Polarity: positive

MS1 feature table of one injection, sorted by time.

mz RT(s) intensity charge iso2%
186.955 328 3.9e1 - -
102.100 328 8.4e0 - -
100.018 329 5.1e0 - -
283.141 329 1.6e1 - -
139.991 329 1.0e1 - -
491.070 329 6.1e0 - -
158.006 331 1.6e1 - -
111.987 331 2.2e1 - -
772.142 331 6.1e0 - -
745.145 332 3.9e1 - -
691.139 332 3.5e1 - -
515.069 332 2.1e1 - -
100.515 332 1.2e1 - -
139.026 332 6.2e0 - -
117.960 333 1.0e1 - -
712.132 333 1.3e1 - -
130.008 333 6.1e0 - -
802.166 334 1.2e1 - -
271.183 335 1.1e1 - -
102.092 335 9.1e0 - -
114.974 335 1.7e1 - -
112.965 336 1.3e1 - -
112.020 337 2.5e1 - -
100.512 337 1.1e1 - -
141.962 338 4.2e1 - -
110.022 338 1.8e1 - -
169.977 338 1.3e1 - -
143.955 338 1.2e1 - -
187.958 338 5.1e0 - -
140.995 338 5.1e0 - -
209.079 338 5.1e0 - -
719.170 339 2.9e1 - -
493.091 339 1.2e1 - -
745.122 340 4.1e0 - -
130.005 341 8.3e0 - -
158.003 342 1.2e1 - -
100.515 342 1.0e1 - -
236.940 342 9.1e0 - -
567.127 342 4.5e1 - -
741.136 343 1.6e1 - -
111.525 343 1.1e1 - -
692.160 344 7.1e0 - -
229.142 344 1.3e1 - -
493.107 344 1.3e1 - -
114.975 345 1.4e1 - -
186.957 346 3.7e1 - -
115.965 346 1.5e1 - -
112.022 346 2.0e1 - -
110.023 346 1.9e1 - -
102.099 346 9.1e0 - -
141.962 348 4.3e1 - -
171.988 348 1.1e1 - -
331.196 348 9.1e0 - -
331.068 349 2.9e1 - -
236.169 349 6.1e0 - -
102.015 350 5.2e0 - -
236.938 350 5.1e0 - -
100.515 351 1.2e1 - -
111.524 351 7.1e0 - -
143.964 351 1.0e1 - -
141.964 352 4.6e1 - -
186.953 352 3.7e1 - -
159.961 352 7.4e0 - -
112.960 353 1.2e1 - -
154.993 354 1.5e1 - -
117.938 354 9.1e0 - -
111.023 355 5.2e1 - -
102.033 355 8.4e0 - -
121.033 356 2.0e1 - -
115.968 356 1.1e1 - -
171.150 356 7.1e0 - -
112.020 357 2.2e1 - -
182.973 357 1.9e1 - -
340.126 358 9.1e0 - -
154.998 358 1.4e1 - -
142.966 358 5.1e0 - -
139.029 359 1.4e1 - -
111.987 360 2.3e1 - -
211.129 361 2.6e1 - -
113.019 362 6.1e0 - -
112.961 363 1.4e1 - -
186.954 363 3.3e1 - -
171.992 364 1.4e1 - -
117.973 365 5.1e0 - -
659.158 366 3.5e1 - -
154.997 366 1.5e1 - -
236.935 366 7.7e0 - -
139.995 367 1.2e1 - -
711.147 367 1.1e1 - -
599.077 367 6.1e0 - -
115.967 368 1.8e1 - -
1705.451 368 5.1e0 - -
112.022 370 2.3e1 - -
130.010 371 1.0e1 - -
102.094 371 1.0e1 - -
111.988 372 2.4e1 - -
139.022 372 6.5e0 - -
391.260 372 5.1e0 - -
184.959 372 4.3e0 - -
113.019 373 7.7e0 - -
